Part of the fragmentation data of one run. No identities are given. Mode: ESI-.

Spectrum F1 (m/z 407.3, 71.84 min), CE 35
[389.3, 100], [390.2, 44]

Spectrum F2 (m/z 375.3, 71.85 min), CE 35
[219.3, 3], [280.8, 3], [287.7, 2], [289.2, 2], [299.2, 2], [305.9, 7], [307.1, 8], [308.2, 6], [310.1, 4], [328.8, 19], [329.9, 16], [330.8, 100], [331.7, 28], [332.6, 7], [354.3, 4], [355.2, 4], [356.2, 10], [357.2, 6], [358.3, 6], [359.1, 7], [359.9, 2], [372.9, 4]

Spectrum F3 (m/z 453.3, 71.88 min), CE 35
[255.3, 6], [407.2, 100], [408.3, 16], [434.9, 7]

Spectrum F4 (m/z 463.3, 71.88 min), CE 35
[208.9, 12], [210.0, 3], [404.0, 2], [404.8, 15], [405.8, 3], [406.9, 2], [445.2, 50], [446.2, 21], [447.2, 100], [448.3, 40], [449.4, 10], [461.4, 2], [463.4, 3]

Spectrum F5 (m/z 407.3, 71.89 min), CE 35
[389.3, 100], [390.3, 39]

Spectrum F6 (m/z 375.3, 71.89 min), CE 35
[193.7, 2], [278.7, 3], [280.9, 4], [305.9, 10], [306.8, 3], [311.1, 2], [328.7, 23], [329.7, 18], [330.7, 100], [331.8, 16], [332.8, 6], [334.5, 4], [338.9, 3], [355.0, 5], [356.3, 8], [357.3, 13], [358.2, 2], [359.2, 8], [360.3, 2], [372.2, 2], [373.7, 7]

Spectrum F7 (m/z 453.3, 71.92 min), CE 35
[255.2, 4], [407.1, 100], [408.2, 15], [434.9, 7]

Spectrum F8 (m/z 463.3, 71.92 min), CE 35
[208.9, 12], [210.1, 2], [404.8, 12], [405.9, 3], [445.2, 52], [446.4, 25], [447.3, 100], [448.2, 36], [449.2, 10], [461.3, 3], [463.3, 5]

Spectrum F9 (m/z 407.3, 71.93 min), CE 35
[389.2, 100], [390.2, 42]

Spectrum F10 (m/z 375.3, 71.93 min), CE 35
[235.1, 3], [280.6, 4], [290.9, 4], [305.2, 3], [305.9, 5], [306.9, 9], [307.9, 4], [311.2, 3], [316.7, 2], [328.8, 31], [329.9, 32], [330.7, 100], [331.8, 36], [332.9, 3], [347.2, 3], [355.1, 3], [356.2, 12], [357.1, 15], [357.9, 8], [358.9, 7], [375.4, 7]

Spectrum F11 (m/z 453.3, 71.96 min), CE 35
[255.3, 3], [407.2, 100], [408.3, 19], [434.9, 7]

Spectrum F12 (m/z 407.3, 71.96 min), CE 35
[389.3, 100], [390.3, 46]

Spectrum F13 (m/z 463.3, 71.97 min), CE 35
[208.9, 12], [404.8, 14], [406.0, 3], [445.2, 56], [446.4, 26], [447.2, 100], [448.2, 43], [449.2, 11], [461.2, 4], [463.3, 4]

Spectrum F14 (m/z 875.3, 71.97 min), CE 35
[625.7, 6], [668.2, 9], [710.0, 30], [727.3, 15], [728.0, 100], [806.7, 2], [828.7, 99]

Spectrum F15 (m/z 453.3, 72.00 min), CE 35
[255.2, 2], [407.2, 100], [408.2, 14], [434.9, 7]

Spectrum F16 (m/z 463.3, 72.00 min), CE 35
[209.0, 13], [210.1, 2], [404.7, 15], [445.3, 57], [446.5, 28], [447.2, 100], [448.2, 38], [449.2, 10], [461.4, 3], [463.3, 3]

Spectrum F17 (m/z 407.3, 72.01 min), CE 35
[389.3, 100], [390.2, 40]

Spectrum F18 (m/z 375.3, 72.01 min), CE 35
[218.9, 3], [239.2, 3], [288.9, 4], [305.8, 4], [306.7, 4], [308.0, 3], [317.0, 4], [328.7, 20], [329.8, 18], [330.7, 100], [331.8, 14], [332.9, 6], [356.3, 10], [357.2, 6], [358.3, 4], [359.2, 4]

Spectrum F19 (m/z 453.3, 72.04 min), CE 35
[407.2, 100], [408.2, 15], [434.8, 7]

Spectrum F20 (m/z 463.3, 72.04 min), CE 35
[209.0, 11], [210.0, 2], [404.8, 11], [445.2, 47], [446.3, 26], [447.2, 100], [448.2, 40], [449.3, 11], [461.3, 2], [463.3, 3]

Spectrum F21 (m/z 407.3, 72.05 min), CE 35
[389.3, 100], [390.3, 40]

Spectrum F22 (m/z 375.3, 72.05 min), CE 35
[248.9, 3], [307.0, 3], [308.8, 3], [316.9, 4], [328.9, 25], [329.7, 20], [330.8, 100], [331.9, 12], [332.8, 13], [355.0, 2], [356.3, 16], [357.2, 3], [358.2, 5], [359.2, 7]

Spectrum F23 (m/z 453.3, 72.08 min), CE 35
[407.2, 100], [408.3, 14], [434.9, 6]

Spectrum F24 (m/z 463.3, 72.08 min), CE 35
[209.0, 10], [210.0, 2], [404.7, 10], [445.2, 46], [446.2, 17], [447.2, 100], [448.2, 31], [449.3, 11], [461.3, 3], [463.3, 3]

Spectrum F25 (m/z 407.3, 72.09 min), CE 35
[389.2, 100], [390.2, 43]

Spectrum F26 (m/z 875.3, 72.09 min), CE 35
[625.7, 6], [668.2, 10], [710.1, 23], [727.0, 3], [727.9, 100], [827.3, 4], [828.1, 12], [828.8, 76]

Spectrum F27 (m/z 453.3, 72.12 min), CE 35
[407.1, 100], [408.2, 15], [434.9, 6]

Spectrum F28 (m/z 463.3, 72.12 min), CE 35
[208.9, 12], [404.8, 10], [445.3, 47], [446.2, 19], [447.2, 100], [448.2, 36], [449.2, 10], [461.3, 4], [463.2, 4]

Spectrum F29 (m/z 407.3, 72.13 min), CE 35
[389.2, 100], [390.2, 40]

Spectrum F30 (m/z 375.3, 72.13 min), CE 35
[229.8, 2], [282.8, 2], [286.6, 3], [291.1, 4], [305.8, 6], [307.0, 10], [309.2, 2], [309.9, 2], [310.9, 4], [312.2, 4], [328.7, 21], [329.9, 44], [330.8, 100], [331.8, 20], [332.9, 12], [335.6, 3], [347.0, 2], [355.0, 4], [356.4, 10], [357.2, 11], [358.1, 7], [359.1, 5]

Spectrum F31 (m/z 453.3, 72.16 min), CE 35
[407.2, 100], [408.2, 16], [434.9, 7]

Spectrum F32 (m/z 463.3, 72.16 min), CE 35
[208.9, 13], [210.0, 3], [404.0, 2], [404.8, 13], [445.2, 50], [446.3, 27], [447.2, 100], [448.2, 38], [449.2, 10], [461.1, 3], [463.3, 3]

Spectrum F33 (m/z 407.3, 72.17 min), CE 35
[389.2, 100], [390.2, 42]

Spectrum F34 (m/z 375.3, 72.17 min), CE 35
[176.0, 2], [276.8, 4], [280.6, 2], [290.9, 2], [305.9, 16], [306.6, 3], [328.8, 31], [329.7, 41], [330.8, 100], [331.7, 21], [332.8, 9], [347.2, 3], [355.1, 4], [356.1, 11], [357.1, 8], [357.9, 4], [359.0, 6], [373.6, 5], [375.2, 4]

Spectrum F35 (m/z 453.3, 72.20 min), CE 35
[407.2, 100], [408.2, 15], [434.9, 7]

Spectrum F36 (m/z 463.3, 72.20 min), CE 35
[208.9, 11], [210.0, 2], [404.6, 12], [445.3, 46], [446.3, 19], [447.3, 100], [448.2, 34], [449.2, 10], [461.2, 2], [463.3, 4]

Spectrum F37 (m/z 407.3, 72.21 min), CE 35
[389.2, 100], [390.2, 41]

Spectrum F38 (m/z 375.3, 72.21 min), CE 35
[208.2, 2], [238.9, 4], [280.7, 4], [286.7, 2], [289.0, 2], [290.9, 3], [305.9, 7], [306.8, 12], [308.0, 4], [318.0, 3], [328.7, 25], [329.9, 44], [330.7, 100], [331.8, 29], [332.7, 10], [347.1, 3], [354.5, 2], [356.3, 14], [357.2, 12], [358.0, 9]

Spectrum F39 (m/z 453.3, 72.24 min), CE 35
[407.2, 100], [408.3, 20], [434.9, 7]

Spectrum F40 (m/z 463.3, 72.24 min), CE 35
[208.9, 13], [404.8, 15], [406.0, 2], [406.9, 3], [445.2, 53], [446.4, 29], [447.2, 100], [448.2, 39], [449.3, 11], [461.2, 3], [463.2, 5]

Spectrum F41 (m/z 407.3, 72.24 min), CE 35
[389.3, 100], [390.2, 40]

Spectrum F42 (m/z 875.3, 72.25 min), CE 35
[625.4, 3], [626.0, 2], [668.1, 15], [710.0, 28], [727.4, 20], [728.0, 100], [810.8, 3], [826.7, 4], [828.2, 19], [828.8, 72]

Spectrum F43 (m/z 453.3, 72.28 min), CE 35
[407.2, 100], [408.3, 22], [434.9, 6]

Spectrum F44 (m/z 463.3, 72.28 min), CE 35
[208.9, 13], [403.9, 3], [404.8, 13], [405.8, 2], [406.8, 3], [445.3, 50], [446.4, 24], [447.3, 100], [448.2, 34], [449.4, 12], [461.2, 5], [463.2, 3]

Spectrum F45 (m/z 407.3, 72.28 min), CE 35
[389.2, 100], [390.2, 37]

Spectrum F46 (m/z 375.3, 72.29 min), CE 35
[190.9, 2], [281.1, 3], [286.2, 3], [288.3, 4], [306.3, 8], [307.1, 4], [311.3, 3], [328.7, 25], [329.8, 34], [330.9, 100], [331.9, 23], [332.9, 6], [355.1, 3], [356.2, 13], [357.3, 5], [358.1, 3], [359.2, 3]

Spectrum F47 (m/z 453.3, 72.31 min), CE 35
[407.2, 100], [408.2, 17], [434.9, 7]

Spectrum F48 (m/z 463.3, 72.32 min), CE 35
[208.9, 16], [210.1, 3], [404.9, 14], [445.2, 61], [446.4, 30], [447.2, 100], [448.2, 41], [449.2, 8], [461.3, 5], [463.3, 5]

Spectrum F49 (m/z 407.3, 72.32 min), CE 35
[389.2, 100], [390.2, 39]

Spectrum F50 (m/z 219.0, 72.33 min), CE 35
[160.9, 100], [162.0, 6], [175.0, 3]

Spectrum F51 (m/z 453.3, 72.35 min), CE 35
[407.2, 100], [408.2, 16], [434.9, 7]

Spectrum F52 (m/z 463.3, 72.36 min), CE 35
[209.1, 13], [404.7, 15], [445.3, 46], [446.2, 20], [447.2, 100], [448.2, 38], [449.2, 10], [461.2, 3], [463.3, 4]

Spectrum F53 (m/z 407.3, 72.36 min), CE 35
[389.2, 100], [390.2, 41]

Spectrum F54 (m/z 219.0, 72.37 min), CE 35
[160.9, 100], [161.9, 7], [174.9, 4]

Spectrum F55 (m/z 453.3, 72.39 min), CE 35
[407.2, 100], [408.2, 15], [434.9, 7]

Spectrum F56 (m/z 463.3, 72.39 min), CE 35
[208.9, 11], [404.8, 13], [405.8, 2], [445.2, 48], [446.2, 20], [447.2, 100], [448.2, 38], [449.2, 8], [461.2, 4], [463.3, 4]

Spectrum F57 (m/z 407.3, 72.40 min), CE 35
[389.2, 100], [390.2, 40]

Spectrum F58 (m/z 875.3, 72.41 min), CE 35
[625.8, 5], [668.1, 11], [710.0, 21], [727.8, 100], [827.7, 8], [828.7, 79], [829.8, 2]

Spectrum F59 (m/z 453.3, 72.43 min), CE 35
[407.2, 100], [408.2, 16], [434.9, 7]

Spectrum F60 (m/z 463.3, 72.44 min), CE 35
[209.0, 11], [209.9, 2], [403.8, 2], [404.8, 11], [405.9, 2], [445.3, 52], [446.4, 27], [447.3, 100], [448.3, 38], [449.3, 8], [461.3, 3], [463.3, 4]

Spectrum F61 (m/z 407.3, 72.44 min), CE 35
[389.2, 100], [390.2, 41]

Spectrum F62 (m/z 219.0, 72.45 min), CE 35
[160.9, 100], [161.9, 6], [174.9, 4]

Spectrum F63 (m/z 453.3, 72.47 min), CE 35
[407.2, 100], [408.2, 15], [434.9, 6]

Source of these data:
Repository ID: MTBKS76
